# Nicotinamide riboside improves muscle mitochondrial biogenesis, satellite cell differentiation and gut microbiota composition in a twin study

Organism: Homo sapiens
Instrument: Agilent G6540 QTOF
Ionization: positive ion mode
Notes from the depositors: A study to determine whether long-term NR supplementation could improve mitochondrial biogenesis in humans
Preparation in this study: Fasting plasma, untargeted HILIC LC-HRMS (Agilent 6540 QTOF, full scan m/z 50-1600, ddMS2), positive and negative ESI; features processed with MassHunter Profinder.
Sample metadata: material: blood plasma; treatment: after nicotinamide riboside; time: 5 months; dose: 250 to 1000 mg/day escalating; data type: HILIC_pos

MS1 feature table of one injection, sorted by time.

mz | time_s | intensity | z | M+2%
585.477 | 188 | 5.8e2 | - | -
131.161 | 188 | 5.4e2 | - | -
237.232 | 188 | 5.2e2 | - | -
409.372 | 189 | 7.7e2 | - | -
679.509 | 189 | 4.4e2 | - | -
601.473 | 189 | 5.9e2 | - | -
309.298 | 189 | 5.4e2 | - | -
363.315 | 189 | 4.3e2 | - | -
290.284 | 190 | 4.7e2 | - | -
385.345 | 190 | 4.7e2 | - | -
584.472 | 191 | 1.1e3 | - | -
122.054 | 191 | 1.0e3 | - | -
469.394 | 191 | 8.3e2 | - | -
428.334 | 191 | 7.8e2 | - | -
282.279 | 191 | 5.8e2 | - | -
351.332 | 191 | 5.1e2 | - | -
645.494 | 191 | 4.0e2 | - | -
223.218 | 191 | 6.2e2 | - | -
195.148 | 191 | 4.0e2 | - | -
408.330 | 191 | 3.9e2 | - | -
199.130 | 192 | 7.3e2 | - | -
213.197 | 192 | 6.1e2 | - | -
157.169 | 192 | 4.1e2 | - | -
60.080 | 192 | 9.2e2 | - | -
141.102 | 192 | 4.2e2 | - | -
347.315 | 192 | 4.1e2 | - | -
227.176 | 193 | 9.6e2 | - | -
316.321 | 193 | 7.2e2 | - | -
710.207 | 193 | 4.5e2 | - | -
454.374 | 194 | 5.4e2 | - | -
226.105 | 194 | 5.3e2 | - | -
242.222 | 194 | 7.1e2 | - | -
251.186 | 194 | 5.1e2 | - | -
281.091 | 195 | 7.4e2 | - | -
672.529 | 195 | 4.6e2 | - | -
190.912 | 195 | 1.5e3 | - | -
701.410 | 195 | 1.3e3 | - | -
358.833 | 195 | 9.2e2 | - | -
112.896 | 195 | 9.1e2 | - | -
422.304 | 195 | 8.9e2 | - | -
336.309 | 195 | 7.4e2 | - | -
513.414 | 195 | 6.4e2 | - | -
274.874 | 196 | 8.8e2 | - | -
227.156 | 196 | 6.3e2 | - | -
694.684 | 196 | 5.8e2 | - | -
230.187 | 196 | 4.0e2 | - | -
132.102 | 197 | 1.9e3 | - | -
183.006 | 197 | 9.7e2 | - | -
862.605 | 197 | 7.9e2 | - | -
266.152 | 197 | 7.5e2 | - | -
1030.524 | 197 | 5.1e2 | - | -
156.042 | 197 | 1.8e3 | - | -
189.053 | 197 | 9.3e2 | - | -
546.727 | 197 | 8.6e2 | - | -
466.291 | 197 | 6.4e2 | - | -
968.536 | 197 | 4.5e2 | - | -
712.654 | 198 | 2.3e3 | - | -
1134.462 | 198 | 1.2e3 | - | -
1550.265 | 198 | 8.4e2 | - | -
575.491 | 198 | 6.4e2 | - | -
577.373 | 198 | 6.3e2 | - | -
233.078 | 198 | 5.3e2 | - | -
207.890 | 198 | 5.2e2 | - | -
1007.516 | 198 | 4.5e2 | - | -
1300.383 | 199 | 2.2e3 | 1 | -
1130.461 | 199 | 1.9e3 | 1 | -
1384.343 | 199 | 1.9e3 | 1 | 64
1214.421 | 199 | 1.7e3 | 1 | -
1382.343 | 199 | 1.3e3 | 1 | -
401.267 | 199 | 1.2e3 | - | -
473.323 | 199 | 1.1e3 | 1 | -
1466.306 | 199 | 1.1e3 | 1 | -
1133.459 | 199 | 8.5e2 | - | -
1090.481 | 199 | 8.3e2 | - | -
1341.361 | 199 | 7.3e2 | 1 | -
1257.403 | 199 | 7.1e2 | 1 | 94
460.312 | 199 | 6.6e2 | - | -
504.338 | 199 | 6.0e2 | - | -
603.522 | 199 | 5.3e2 | - | -
1594.244 | 199 | 4.9e2 | - | -
372.258 | 199 | 4.6e2 | - | -
1220.415 | 199 | 4.4e2 | - | -
838.598 | 199 | 4.3e2 | - | -
1046.500 | 199 | 2.3e3 | - | -
1216.420 | 199 | 2.3e3 | 1 | 56
1468.304 | 199 | 1.8e3 | 1 | 58
445.294 | 199 | 1.3e3 | 1 | -
714.650 | 199 | 9.5e2 | - | -
517.348 | 199 | 8.5e2 | - | -
921.559 | 199 | 8.1e2 | 1 | 48
561.375 | 199 | 7.3e2 | - | -
1425.324 | 199 | 6.2e2 | 1 | -
605.403 | 199 | 5.6e2 | - | -
1216.925 | 199 | 5.6e2 | 2 | -
1136.459 | 199 | 4.5e2 | - | -
1052.493 | 199 | 4.5e2 | - | -
1298.383 | 200 | 1.5e3 | - | -
591.387 | 200 | 1.1e3 | 1 | -
1174.444 | 200 | 9.6e2 | 1 | 52
1553.268 | 200 | 9.3e2 | 1 | 46
1005.516 | 200 | 9.2e2 | - | -
376.808 | 200 | 8.5e2 | - | -
1089.480 | 200 | 7.2e2 | - | -
543.733 | 200 | 6.4e2 | - | -
1551.271 | 200 | 5.3e2 | - | -
1509.290 | 200 | 4.6e2 | 1 | -
459.308 | 200 | 2.2e3 | - | -
1132.459 | 200 | 2.1e3 | - | -
385.272 | 200 | 1.1e3 | 1 | -
489.320 | 200 | 1.0e3 | 1 | -
517.351 | 200 | 8.3e2 | - | -
798.613 | 200 | 8.2e2 | - | -
920.557 | 200 | 4.4e2 | - | -
374.809 | 201 | 2.2e3 | - | -
503.334 | 201 | 1.5e3 | - | -
547.361 | 201 | 1.4e3 | 1 | -
1302.382 | 201 | 1.2e3 | - | -
963.538 | 201 | 1.0e3 | - | -
533.345 | 201 | 7.4e2 | - | -
630.690 | 201 | 6.9e2 | - | -
462.765 | 201 | 6.5e2 | - | -
1091.480 | 201 | 5.8e2 | - | -
1088.481 | 201 | 4.7e2 | - | -
1340.367 | 201 | 4.6e2 | - | -
1472.299 | 201 | 4.2e2 | - | -
1552.264 | 202 | 1.6e3 | - | -
1047.502 | 202 | 1.3e3 | - | -
429.297 | 202 | 1.2e3 | 1 | -
879.578 | 202 | 9.2e2 | - | -
1299.380 | 202 | 6.7e2 | - | -
1304.376 | 202 | 5.2e2 | - | -
1556.261 | 202 | 5.0e2 | - | -
1387.342 | 202 | 4.9e2 | - | -
1512.284 | 202 | 4.4e2 | - | -
1260.403 | 202 | 3.9e2 | - | -
357.241 | 202 | 6.6e2 | - | -
795.617 | 202 | 6.4e2 | - | -
518.354 | 202 | 4.4e2 | - | -
196.074 | 203 | 1.8e3 | - | -
786.588 | 203 | 7.9e2 | - | -
784.587 | 203 | 7.1e2 | - | -
371.256 | 203 | 1.6e3 | - | -
194.118 | 203 | 1.6e3 | - | -
198.127 | 203 | 1.5e3 | - | -
701.407 | 203 | 1.2e3 | - | -
635.412 | 203 | 5.4e2 | - | -
621.399 | 203 | 4.8e2 | 1 | -
277.106 | 203 | 4.4e2 | - | -
1008.073 | 205 | 2.1e3 | - | -
882.497 | 205 | 1.7e3 | - | -
859.573 | 205 | 1.5e3 | - | -
861.566 | 205 | 1.5e3 | - | -
838.641 | 205 | 1.4e3 | - | -
880.502 | 205 | 1.4e3 | - | -
903.429 | 205 | 1.2e3 | - | -
985.148 | 205 | 1.2e3 | - | -
901.432 | 205 | 1.1e3 | - | -
905.422 | 205 | 9.9e2 | - | -
966.215 | 205 | 9.1e2 | - | -
863.567 | 205 | 8.6e2 | - | -
987.145 | 205 | 8.0e2 | - | -
884.497 | 205 | 7.7e2 | - | -
926.350 | 205 | 7.4e2 | - | -
941.292 | 205 | 6.7e2 | - | -
947.285 | 205 | 5.9e2 | - | -
497.420 | 205 | 5.2e2 | - | -
860.211 | 205 | 4.9e2 | - | -
886.490 | 205 | 4.9e2 | - | -
203.064 | 205 | 4.6e2 | - | -
143.117 | 205 | 4.4e2 | - | -
876.503 | 205 | 4.1e2 | - | -
1006.076 | 205 | 2.2e3 | - | -
1004.079 | 205 | 1.6e3 | - | -
840.638 | 205 | 1.4e3 | - | -
819.710 | 205 | 1.4e3 | - | -
817.712 | 205 | 1.3e3 | - | -
382.379 | 205 | 1.3e3 | - | -
560.485 | 205 | 1.3e3 | - | -
959.964 | 205 | 1.2e3 | - | -
166.086 | 205 | 1.2e3 | - | -
284.294 | 205 | 1.1e3 | - | -
857.572 | 205 | 1.1e3 | - | -
836.643 | 205 | 1.1e3 | - | -
842.638 | 205 | 1.1e3 | - | -
1012.065 | 205 | 1.1e3 | - | -
636.414 | 205 | 9.8e2 | - | -
55.990 | 205 | 9.8e2 | - | -
796.784 | 205 | 8.8e2 | - | -
878.504 | 205 | 8.7e2 | - | -
340.685 | 205 | 8.6e2 | - | -
784.279 | 205 | 8.4e2 | - | -
710.345 | 205 | 8.3e2 | - | -
945.285 | 205 | 8.0e2 | - | -
821.710 | 205 | 7.8e2 | - | -
129.103 | 205 | 7.7e2 | - | -
1002.085 | 205 | 7.6e2 | - | -
964.218 | 205 | 7.5e2 | - | -
1014.063 | 205 | 7.5e2 | - | -
989.143 | 205 | 7.4e2 | - | -
782.282 | 205 | 7.3e2 | - | -
924.354 | 205 | 7.2e2 | - | -
786.277 | 205 | 6.9e2 | - | -
968.214 | 205 | 6.8e2 | - | -
899.433 | 205 | 5.5e2 | - | -
949.282 | 205 | 4.2e2 | - | -
1233.868 | 205 | 4.2e2 | - | -
186.828 | 206 | 2.3e3 | - | -
188.826 | 206 | 2.2e3 | - | -
264.756 | 206 | 1.7e3 | - | -
116.891 | 206 | 1.6e3 | - | -
1010.072 | 206 | 1.5e3 | - | -
634.418 | 206 | 1.2e3 | - | -
412.620 | 206 | 1.2e3 | - | -
562.482 | 206 | 1.1e3 | - | -
558.486 | 206 | 9.1e2 | - | -
638.412 | 206 | 9.1e2 | - | -
632.419 | 206 | 8.4e2 | - | -
708.350 | 206 | 8.1e2 | - | -
712.345 | 206 | 7.6e2 | - | -
564.479 | 206 | 7.5e2 | - | -
414.618 | 206 | 7.3e2 | - | -
922.356 | 206 | 6.6e2 | - | -
191.055 | 206 | 5.9e2 | - | -
983.149 | 206 | 5.7e2 | - | -
706.353 | 206 | 5.3e2 | - | -
556.488 | 206 | 4.7e2 | - | -
630.423 | 206 | 4.7e2 | - | -
486.553 | 206 | 1.6e3 | - | -
484.554 | 206 | 1.3e3 | - | -
490.545 | 206 | 5.9e2 | - | -
537.532 | 206 | 3.9e2 | - | -
334.692 | 207 | 1.5e3 | - | -
410.622 | 207 | 1.3e3 | - | -
239.150 | 207 | 5.5e2 | - | -
547.394 | 207 | 4.5e2 | - | -
408.626 | 208 | 6.4e2 | - | -
482.560 | 208 | 4.3e2 | - | -
468.576 | 209 | 6.6e2 | - | -
120.010 | 209 | 4.8e2 | - | -
71.036 | 211 | 8.1e2 | - | -
189.058 | 212 | 8.3e2 | - | -
122.095 | 212 | 7.9e2 | - | -
992.100 | 212 | 7.4e2 | - | -
145.096 | 212 | 4.2e2 | - | -
225.034 | 213 | 1.7e3 | - | -
116.891 | 213 | 1.3e3 | - | -
366.372 | 213 | 9.2e2 | - | -
260.071 | 213 | 9.0e2 | - | -
488.550 | 213 | 8.5e2 | - | -
258.101 | 213 | 7.9e2 | - | -
187.071 | 213 | 7.1e2 | - | -
497.343 | 213 | 6.7e2 | - | -
547.398 | 213 | 6.6e2 | - | -
266.104 | 213 | 6.6e2 | - | -
217.002 | 213 | 6.4e2 | - | -
346.133 | 213 | 6.1e2 | - | -
425.363 | 213 | 5.9e2 | - | -
1006.079 | 213 | 5.9e2 | - | -
191.074 | 213 | 4.9e2 | - | -
1008.075 | 213 | 4.9e2 | - | -
172.099 | 213 | 4.8e2 | - | -
786.198 | 213 | 4.7e2 | - | -
262.254 | 213 | 4.4e2 | - | -
115.060 | 213 | 4.1e2 | - | -
262.069 | 213 | 3.9e2 | - | -
301.119 | 213 | 1.2e3 | - | -
205.126 | 213 | 1.2e3 | - | -
276.196 | 213 | 1.2e3 | - | -
312.156 | 213 | 9.8e2 | - | -
396.646 | 213 | 9.3e2 | - | -
184.046 | 213 | 6.2e2 | - | -
522.354 | 213 | 6.1e2 | - | -
242.224 | 213 | 6.0e2 | - | -
435.274 | 213 | 4.9e2 | - | -
170.854 | 213 | 4.8e2 | - | -
768.308 | 213 | 4.7e2 | - | -
334.308 | 213 | 4.6e2 | - | -
349.950 | 213 | 4.5e2 | - | -
620.440 | 213 | 4.1e2 | - | -
285.006 | 214 | 1.6e3 | - | -
283.007 | 214 | 1.3e3 | - | -
416.192 | 214 | 1.2e3 | - | -
377.326 | 214 | 1.2e3 | - | -
468.580 | 214 | 9.7e2 | - | -
271.972 | 214 | 8.1e2 | - | -
990.102 | 214 | 8.0e2 | - | -
190.822 | 214 | 7.4e2 | - | -
694.373 | 214 | 6.4e2 | - | -
101.059 | 214 | 6.4e2 | - | -
290.103 | 214 | 5.6e2 | - | -
1010.071 | 214 | 5.3e2 | - | -
290.906 | 214 | 4.8e2 | - | -
974.128 | 214 | 4.8e2 | - | -
351.327 | 214 | 4.8e2 | - | -
994.095 | 214 | 4.6e2 | - | -
692.375 | 214 | 4.4e2 | - | -
219.069 | 214 | 4.3e2 | - | -
281.247 | 214 | 4.2e2 | - | -
282.281 | 214 | 4.0e2 | - | -
546.511 | 214 | 4.0e2 | - | -
585.475 | 214 | 3.8e2 | - | -
376.297 | 214 | 1.5e3 | - | -
269.976 | 214 | 1.1e3 | - | -
435.179 | 214 | 8.7e2 | - | -
320.962 | 214 | 8.2e2 | - | -
266.753 | 214 | 8.1e2 | - | -
228.086 | 214 | 6.8e2 | - | -
322.961 | 214 | 5.8e2 | - | -
594.159 | 214 | 5.2e2 | 1 | -
618.441 | 214 | 4.7e2 | - | -
239.083 | 214 | 4.2e2 | - | -
548.505 | 214 | 4.2e2 | - | -
199.180 | 214 | 4.0e2 | - | -
210.160 | 214 | 4.0e2 | - | -
336.323 | 215 | 1.4e3 | - | -
226.159 | 215 | 1.2e3 | - | -
470.579 | 215 | 1.0e3 | - | -
364.144 | 215 | 8.3e2 | - | -
180.101 | 215 | 7.4e2 | - | -
409.371 | 215 | 7.1e2 | - | -
544.513 | 215 | 6.7e2 | - | -
472.577 | 215 | 6.6e2 | - | -
213.195 | 215 | 5.9e2 | - | -
525.136 | 215 | 5.9e2 | - | -
289.292 | 215 | 5.4e2 | - | -
370.878 | 215 | 4.8e2 | - | -
310.131 | 215 | 4.8e2 | - | -
542.512 | 215 | 4.7e2 | - | -
710.203 | 215 | 4.5e2 | - | -
524.368 | 215 | 4.5e2 | - | -
616.451 | 215 | 4.0e2 | - | -
665.458 | 215 | 4.0e2 | - | -
338.142 | 216 | 7.2e2 | - | -
675.677 | 216 | 7.0e2 | 1 | -
760.579 | 216 | 5.9e2 | - | -
504.208 | 216 | 5.9e2 | - | -
322.714 | 216 | 5.5e2 | - | -
369.384 | 216 | 5.2e2 | - | -
275.735 | 216 | 5.1e2 | - | -
392.652 | 216 | 4.8e2 | - | -
248.781 | 216 | 4.6e2 | - | -
358.096 | 216 | 3.9e2 | - | -
337.143 | 216 | 2.3e3 | - | -
408.180 | 216 | 8.5e2 | - | -
758.570 | 216 | 8.0e2 | 1 | -
394.649 | 216 | 7.6e2 | - | -
453.397 | 216 | 7.5e2 | - | -
226.177 | 216 | 7.3e2 | - | -
497.424 | 216 | 7.2e2 | - | -
819.718 | 216 | 5.5e2 | - | -
672.524 | 216 | 5.1e2 | - | -
279.029 | 216 | 4.7e2 | - | -
245.193 | 216 | 3.9e2 | - | -
196.023 | 217 | 2.0e3 | - | -
483.408 | 217 | 1.2e3 | - | -
320.717 | 217 | 9.4e2 | - | -
318.718 | 217 | 8.1e2 | - | -
302.124 | 217 | 1.9e3 | - | -
496.340 | 217 | 1.7e3 | - | -
614.484 | 217 | 1.4e3 | 1 | -
527.434 | 217 | 1.1e3 | - | -
396.644 | 217 | 8.4e2 | - | -
305.044 | 217 | 8.4e2 | - | -
391.342 | 217 | 6.6e2 | - | -
288.229 | 217 | 6.5e2 | - | -
798.782 | 217 | 6.3e2 | - | -
817.713 | 217 | 5.1e2 | - | -
796.783 | 217 | 4.6e2 | - | -
800.777 | 217 | 4.6e2 | - | -
473.134 | 217 | 4.3e2 | - | -
815.715 | 217 | 4.2e2 | - | -
602.468 | 217 | 4.0e2 | - | -
122.081 | 218 | 1.2e3 | - | -
246.784 | 218 | 9.2e2 | - | -
520.340 | 218 | 7.8e2 | - | -
243.134 | 218 | 5.8e2 | - | -
346.073 | 218 | 5.7e2 | - | -
251.183 | 218 | 5.7e2 | - | -
343.294 | 218 | 3.8e2 | - | -
199.063 | 219 | 1.1e3 | - | -
707.491 | 219 | 7.8e2 | - | -
203.066 | 219 | 7.1e2 | - | -
322.287 | 219 | 5.6e2 | - | -
181.133 | 219 | 5.4e2 | - | -
172.851 | 219 | 5.3e2 | - | -
166.086 | 219 | 5.3e2 | - | -
821.709 | 219 | 4.3e2 | - | -
185.164 | 219 | 4.2e2 | - | -
422.348 | 219 | 4.0e2 | - | -
352.327 | 219 | 4.4e2 | - | -
663.454 | 220 | 2.2e3 | - | -
375.099 | 220 | 7.6e2 | - | -
350.111 | 220 | 7.1e2 | - | -
111.092 | 220 | 5.5e2 | - | -
237.021 | 220 | 5.2e2 | - | -
659.511 | 220 | 4.8e2 | - | -
273.048 | 221 | 1.6e3 | - | -
212.144 | 221 | 1.1e3 | - | -
565.565 | 221 | 7.1e2 | - | -
170.082 | 221 | 6.5e2 | - | -
